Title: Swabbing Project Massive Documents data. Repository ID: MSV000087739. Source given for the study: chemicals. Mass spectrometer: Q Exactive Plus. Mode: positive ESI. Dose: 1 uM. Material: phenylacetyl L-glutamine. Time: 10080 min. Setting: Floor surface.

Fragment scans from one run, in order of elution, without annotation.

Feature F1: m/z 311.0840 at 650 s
| M/Z | Relative % |
| ---: | ---: |
| 85.0765 | 78 |
| 91.0544 | 41 |
| 110.0714 | 100 |
| 149.0821 | 47 |
| 161.0830 | 48 |
| 227.1037 | 79 |
| 268.1316 | 64 |
| 269.1523 | 51 |
| 270.1469 | 58 |
| 293.2108 | 49 |

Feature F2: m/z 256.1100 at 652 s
| M/Z | Relative % |
| ---: | ---: |
| 70.0995 | 88 |
| 110.0712 | 76 |
| 111.0794 | 50 |
| 135.0669 | 64 |
| 149.0827 | 84 |
| 173.0827 | 64 |
| 188.0937 | 55 |
| 214.1086 | 84 |
| 215.1046 | 100 |
| 216.1121 | 99 |

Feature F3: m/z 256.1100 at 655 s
| M/Z | Relative % |
| ---: | ---: |
| 70.0987 | 87 |
| 70.1025 | 100 |
| 110.0714 | 91 |
| 111.0792 | 39 |
| 135.0670 | 43 |
| 137.0826 | 49 |
| 149.0819 | 87 |
| 176.0931 | 48 |
| 214.1093 | 77 |
| 215.1028 | 65 |

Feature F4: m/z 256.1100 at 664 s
| M/Z | Relative % |
| ---: | ---: |
| 70.1021 | 72 |
| 110.0716 | 70 |
| 111.0793 | 62 |
| 134.0727 | 49 |
| 149.0820 | 56 |
| 173.0826 | 55 |
| 188.0934 | 52 |
| 214.1089 | 55 |
| 215.1041 | 100 |
| 216.1124 | 74 |

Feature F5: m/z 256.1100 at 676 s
| M/Z | Relative % |
| ---: | ---: |
| 70.1018 | 100 |
| 81.0450 | 38 |
| 110.0716 | 70 |
| 149.0822 | 52 |
| 173.0828 | 45 |
| 174.0767 | 50 |
| 176.0927 | 40 |
| 214.1082 | 46 |
| 215.1041 | 93 |
| 216.1121 | 45 |

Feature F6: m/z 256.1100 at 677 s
| M/Z | Relative % |
| ---: | ---: |
| 70.1002 | 100 |
| 86.9459 | 27 |
| 110.0716 | 40 |
| 149.0822 | 48 |
| 193.1171 | 29 |
| 214.1089 | 67 |
| 215.1038 | 78 |
| 216.1125 | 45 |
| 229.1203 | 30 |
| 238.8332 | 31 |

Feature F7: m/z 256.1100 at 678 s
| M/Z | Relative % |
| ---: | ---: |
| 70.0986 | 63 |
| 70.1020 | 100 |
| 135.0658 | 34 |
| 144.0565 | 35 |
| 149.0817 | 67 |
| 176.0928 | 33 |
| 214.1098 | 59 |
| 215.1036 | 55 |
| 216.1115 | 67 |
| 229.1199 | 48 |

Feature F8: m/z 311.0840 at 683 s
| M/Z | Relative % |
| ---: | ---: |
| 59.0612 | 48 |
| 85.0766 | 56 |
| 97.0763 | 55 |
| 110.0716 | 100 |
| 120.0555 | 46 |
| 125.0965 | 51 |
| 136.0879 | 49 |
| 149.0824 | 70 |
| 202.1094 | 62 |
| 268.1288 | 65 |

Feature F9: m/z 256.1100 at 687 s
| M/Z | Relative % |
| ---: | ---: |
| 70.1012 | 100 |
| 110.0714 | 42 |
| 149.0820 | 35 |
| 188.0939 | 29 |
| 214.1086 | 70 |
| 215.1046 | 46 |
| 239.1029 | 34 |

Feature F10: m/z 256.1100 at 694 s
| M/Z | Relative % |
| ---: | ---: |
| 70.0987 | 67 |
| 70.1026 | 79 |
| 110.0716 | 82 |
| 137.0826 | 42 |
| 149.0820 | 100 |
| 176.0916 | 40 |
| 188.0932 | 54 |
| 214.1084 | 93 |
| 215.1059 | 52 |
| 216.1127 | 47 |
